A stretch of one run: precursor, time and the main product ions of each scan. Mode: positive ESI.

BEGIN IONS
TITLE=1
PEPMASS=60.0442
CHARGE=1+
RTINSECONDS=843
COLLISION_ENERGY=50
42.0337 1
43.0178 36
60.0443 100
END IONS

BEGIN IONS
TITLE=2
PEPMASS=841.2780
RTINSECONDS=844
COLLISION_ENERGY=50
417.2084 22
467.1875 28
478.2635 19
497.2149 19
538.2253 38
553.3151 43
554.2870 25
637.3368 24
654.3553 71
655.3591 41
656.3629 24
693.3778 20
708.3436 19
767.4437 100
768.4437 35
772.4264 46
772.9167 26
773.6855 22
783.4361 21
826.9402 24
END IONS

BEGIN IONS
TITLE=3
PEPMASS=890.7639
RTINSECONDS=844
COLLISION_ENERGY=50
417.2131 31
467.1906 40
497.2177 34
524.2446 40
553.3093 34
554.3113 35
607.3432 27
629.3169 26
637.3124 26
654.3596 100
655.3605 39
736.3947 28
749.4335 36
757.4120 27
767.4431 91
768.4471 30
769.4504 29
772.4260 35
820.4720 28
866.5143 38
876.4659 30
END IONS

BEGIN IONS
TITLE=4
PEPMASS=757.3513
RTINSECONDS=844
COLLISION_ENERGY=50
448.7931 100
END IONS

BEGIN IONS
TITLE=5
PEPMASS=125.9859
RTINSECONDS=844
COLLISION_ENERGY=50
55.0005 27
84.9596 41
108.0445 100
END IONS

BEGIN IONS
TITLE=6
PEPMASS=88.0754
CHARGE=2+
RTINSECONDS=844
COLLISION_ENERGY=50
42.0338 11
43.0178 23
56.9219 9
70.0651 51
88.0755 100
111.1430 8
END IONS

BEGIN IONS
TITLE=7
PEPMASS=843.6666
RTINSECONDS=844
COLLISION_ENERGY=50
822.2179 100
END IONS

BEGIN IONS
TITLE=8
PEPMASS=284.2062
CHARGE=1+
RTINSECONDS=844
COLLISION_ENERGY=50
50.0549 84
65.5804 100
85.8521 90
165.6502 86
END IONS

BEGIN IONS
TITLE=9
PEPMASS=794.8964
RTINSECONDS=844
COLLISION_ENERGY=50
231.1968 100
393.2783 97
495.5037 91
545.6273 96
694.0322 84
END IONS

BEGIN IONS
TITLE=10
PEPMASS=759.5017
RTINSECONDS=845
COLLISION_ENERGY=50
756.4181 100
END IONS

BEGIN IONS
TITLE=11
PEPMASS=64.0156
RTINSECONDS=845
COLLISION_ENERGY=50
45.0532 100
45.7398 93
END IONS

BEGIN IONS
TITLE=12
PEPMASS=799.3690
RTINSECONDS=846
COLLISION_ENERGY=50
727.6908 100
END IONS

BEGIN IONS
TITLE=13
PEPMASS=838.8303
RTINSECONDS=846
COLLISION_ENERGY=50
110.0714 100
120.0804 70
312.7937 56
368.3630 47
END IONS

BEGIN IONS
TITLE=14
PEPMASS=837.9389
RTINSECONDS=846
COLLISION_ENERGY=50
90.3333 62
94.1891 100
104.6450 60
114.4057 63
123.7713 67
338.3697 66
END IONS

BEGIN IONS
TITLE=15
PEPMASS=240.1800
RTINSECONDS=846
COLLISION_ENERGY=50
60.9053 84
60.9426 69
71.9162 62
72.9177 67
75.8990 73
81.9534 68
86.1201 77
89.0599 70
97.8720 76
103.9480 69
116.1031 100
124.8733 66
124.9938 79
126.9781 68
127.1480 69
129.0806 80
136.0777 72
175.8048 93
182.9947 80
189.8800 67
199.0908 78
204.1358 75
210.1401 69
END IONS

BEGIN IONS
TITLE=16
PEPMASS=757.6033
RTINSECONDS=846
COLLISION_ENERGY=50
757.1550 81
757.3099 100
757.5544 77
880.4773 59
970.8943 55
END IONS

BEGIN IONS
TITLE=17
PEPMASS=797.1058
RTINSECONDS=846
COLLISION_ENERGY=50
467.1805 58
553.3102 39
582.2905 39
630.3549 40
654.3592 100
747.4072 40
767.4476 57
791.5463 46
END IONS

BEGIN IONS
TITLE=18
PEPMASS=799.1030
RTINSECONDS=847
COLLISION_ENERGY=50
767.4528 100
END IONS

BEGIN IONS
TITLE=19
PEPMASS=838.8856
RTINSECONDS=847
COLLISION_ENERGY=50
110.0716 100
120.0809 57
228.4189 67
END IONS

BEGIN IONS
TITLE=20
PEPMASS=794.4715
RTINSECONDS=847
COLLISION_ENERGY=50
86.1665 85
131.6256 95
170.4805 100
224.8533 84
333.0771 89
419.6180 95
482.4898 100
END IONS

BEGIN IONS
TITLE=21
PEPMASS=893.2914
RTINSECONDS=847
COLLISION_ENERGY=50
459.2821 97
460.5682 86
470.9250 73
471.0119 91
473.7982 75
516.0257 71
519.3218 81
635.7119 95
763.0966 77
766.4901 92
767.9200 83
773.6511 85
785.2604 81
813.8161 100
823.5226 79
874.7645 76
877.4949 74
893.2917 96
END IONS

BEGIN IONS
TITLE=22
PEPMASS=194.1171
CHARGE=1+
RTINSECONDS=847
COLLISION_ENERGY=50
58.0652 38
107.0496 37
135.0439 100
160.9326 11
194.1174 54
END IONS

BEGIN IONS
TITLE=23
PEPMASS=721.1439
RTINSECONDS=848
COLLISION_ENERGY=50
722.6736 83
1935.8075 87
2566.9138 100
2801.0981 91
END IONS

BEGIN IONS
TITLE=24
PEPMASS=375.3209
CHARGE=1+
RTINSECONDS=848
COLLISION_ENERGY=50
68.8839 78
69.9844 100
93.9899 81
183.2164 84
265.1761 91
END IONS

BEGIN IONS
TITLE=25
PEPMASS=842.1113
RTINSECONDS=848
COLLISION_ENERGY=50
576.3279 82
609.3456 100
798.8005 100
END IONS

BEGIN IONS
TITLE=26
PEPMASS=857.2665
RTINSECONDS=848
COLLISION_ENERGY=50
110.0708 87
120.0811 48
129.1024 100
179.9303 35
286.0169 35
744.8634 41
END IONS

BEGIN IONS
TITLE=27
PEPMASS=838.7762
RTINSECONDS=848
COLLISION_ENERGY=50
98.3199 69
110.0719 97
122.1774 64
177.4786 86
228.4299 100
740.7070 78
END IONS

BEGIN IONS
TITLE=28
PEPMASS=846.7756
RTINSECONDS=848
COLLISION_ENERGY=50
844.0697 100
END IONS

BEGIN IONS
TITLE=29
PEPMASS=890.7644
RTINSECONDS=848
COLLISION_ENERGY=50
441.1909 29
445.2077 17
449.2536 20
466.2810 18
467.1860 44
484.2799 25
485.2833 16
499.2527 27
524.2493 39
536.2787 22
553.3085 45
554.2845 24
601.6618 17
637.3329 32
654.3586 75
655.3624 37
656.3622 27
749.4476 29
750.4321 22
767.4368 100
768.4485 36
769.4588 19
772.4300 40
813.4297 20
820.4922 19
828.4412 24
866.5076 35
874.4500 19
END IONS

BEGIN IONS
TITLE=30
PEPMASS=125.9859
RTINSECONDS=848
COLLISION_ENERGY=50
79.0380 22
84.9599 46
98.1350 23
108.0445 100
END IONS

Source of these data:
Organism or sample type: Homo sapiens (uninfected)
Mass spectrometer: Thermo Orbitrap Exploris 240
Material: red blood cells
Time: 8 h
Health: uninfected
Dose: 41 µM
Sample: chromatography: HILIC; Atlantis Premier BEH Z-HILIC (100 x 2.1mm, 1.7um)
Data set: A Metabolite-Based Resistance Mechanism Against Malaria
